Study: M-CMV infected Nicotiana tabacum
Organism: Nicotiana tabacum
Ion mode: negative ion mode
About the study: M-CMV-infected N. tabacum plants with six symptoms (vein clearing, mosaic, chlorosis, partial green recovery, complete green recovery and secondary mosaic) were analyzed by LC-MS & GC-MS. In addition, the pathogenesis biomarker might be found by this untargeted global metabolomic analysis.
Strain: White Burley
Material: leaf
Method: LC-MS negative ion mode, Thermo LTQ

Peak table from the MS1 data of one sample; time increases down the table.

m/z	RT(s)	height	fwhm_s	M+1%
291.2	181	6.3e2	5	-
887.4	181	9.8e2	3	57
272.9	181	6.7e2	5	-
372.9	181	6.4e2	9	-
340.9	182	2.2e3	2	20
206.6	182	1.8e3	5	-
411.2	182	8.1e2	12	-
382.9	182	7.1e2	4	-
732.0	182	6.5e2	7	-
251.0	183	2.2e3	4	-
215.1	183	2.1e3	2	-
253.0	183	1.9e3	1	-
397.1	183	1.7e3	2	-
621.1	183	1.4e3	2	35
871.5	183	1.2e3	2	69
374.2	183	9.7e2	4	-
678.9	183	6.8e2	4	-
111.2	183	2.8e3	16	-
252.3	183	1.3e3	2	-
849.2	183	6.5e2	4	-
569.2	183	6.3e2	7	-
258.4	183	6.2e2	9	-
357.2	184	2.3e3	3	20
250.3	184	2.2e3	9	-
836.5	184	1.6e3	2	57
266.9	184	9.2e2	8	-
766.1	184	7.5e2	3	-
521.2	184	7.3e2	6	-
312.7	184	7.3e2	5	-
613.2	184	6.2e2	3	-
447.2	184	6.2e2	8	-
485.3	184	4.3e3	2	-
228.2	184	1.2e3	10	-
221.0	184	1.1e3	9	-
359.3	184	8.0e2	6	-
586.7	184	7.5e2	6	-
487.4	184	6.9e2	4	-
404.3	184	6.7e2	9	-
551.3	185	3.5e3	2	39
350.2	185	3.0e3	2	-
368.8	185	1.8e3	1	-
188.1	185	1.5e3	8	-
315.2	185	1.0e3	3	-
372.2	185	8.1e2	6	-
507.3	185	8.0e2	5	-
450.3	185	7.8e2	4	-
391.2	185	7.2e2	8	-
347.2	185	7.1e2	6	-
342.9	185	2.0e3	2	-
667.3	185	9.2e2	3	-
263.1	185	8.8e2	7	-
445.3	186	2.4e3	2	45
403.2	186	2.1e3	5	-
349.2	186	1.6e3	2	-
748.6	186	1.5e3	3	-
747.3	186	1.5e3	2	-
421.4	186	1.4e3	1	-
351.3	186	1.4e3	4	35
252.9	186	1.3e3	3	-
670.3	186	1.3e3	3	58
730.5	186	1.2e3	6	-
746.5	186	1.2e3	3	-
448.3	186	1.1e3	2	-
740.4	186	9.6e2	3	74
816.8	186	9.2e2	4	-
709.4	186	8.2e2	4	-
745.6	186	7.9e2	4	-
278.9	186	6.8e2	6	-
853.1	186	6.7e2	8	-
724.3	186	4.3e3	2	52
350.7	186	3.1e3	3	-
548.3	186	1.5e3	2	44
731.3	186	1.2e3	2	64
319.5	186	7.7e2	5	-
415.3	186	7.3e2	2	-
472.4	186	6.7e2	4	-
96.2	187	1.2e3	6	-
645.0	187	7.6e2	5	-
285.1	187	6.7e2	6	-
413.3	187	6.5e2	3	-
683.1	187	6.4e2	5	-
286.9	187	6.4e2	3	-
606.5	187	6.3e2	5	-
317.2	187	1.3e3	4	-
266.6	187	1.1e3	4	-
456.9	187	9.7e2	3	-
422.8	187	8.7e2	4	-
766.6	187	7.2e2	4	-
222.3	188	1.8e3	4	-
481.1	188	1.3e3	3	35
479.4	188	1.1e3	3	-
176.1	188	1.1e3	25	-
554.8	188	9.2e2	2	-
492.3	188	7.2e2	3	-
815.7	188	6.6e2	8	-
430.3	188	4.6e3	3	-
225.0	188	2.4e3	2	-
214.2	188	2.3e3	4	-
429.2	188	1.8e3	5	-
471.1	188	1.8e3	2	-
